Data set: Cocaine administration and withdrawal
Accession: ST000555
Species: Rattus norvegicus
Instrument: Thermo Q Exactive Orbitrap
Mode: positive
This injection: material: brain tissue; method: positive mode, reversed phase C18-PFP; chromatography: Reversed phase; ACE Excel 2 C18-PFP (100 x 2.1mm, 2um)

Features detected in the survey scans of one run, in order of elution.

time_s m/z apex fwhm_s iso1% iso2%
271 562.1 1.6e5 2 - -
272 573.1 1.9e5 2 - -
273 584.2 1.8e5 2 26 -
276 254.2 1.6e5 2 - -
277 223.1 2.1e5 2 22 -
279 559.0 1.5e5 3 - -
280 576.6 1.9e5 3 - -
281 585.6 2.2e5 2 16 22
281 594.2 2.6e5 2 - -
282 603.1 2.8e5 2 43 -
282 256.0 8.3e5 2 18 7
282 239.2 3.1e5 2 - -
282 620.7 2.1e5 2 36 -
282 612.0 1.9e5 3 - -
283 629.4 1.8e5 2 54 -
283 158.2 8.3e5 2 13 -
283 535.0 1.5e5 2 50 24
284 396.1 3.6e5 2 24 6
286 279.1 2.8e5 2 27 -
291 225.3 6.0e5 2 17 -
297 209.2 5.9e5 2 16 -
298 179.2 8.7e5 2 - -
299 468.1 5.5e5 2 31 7
301 165.0 1.6e5 30 - -
302 116.2 2.0e5 165 - -
303 234.0 2.7e5 2 - -
303 330.0 2.6e5 2 22 -
303 217.1 2.7e5 2 - -
304 306.2 6.7e6 2 17 2
304 289.0 1.3e6 2 16 4
304 311.3 3.8e5 2 23 -
304 334.0 2.0e5 2 - -
304 288.3 1.8e5 3 - -
306 262.1 4.6e5 2 20 -
306 540.2 4.0e5 2 30 -
306 102.2 3.1e5 82 - -
306 245.1 2.6e5 1 - -
306 342.0 2.0e5 2 - -
307 246.1 7.0e5 2 15 -
307 277.9 5.7e5 2 19 -
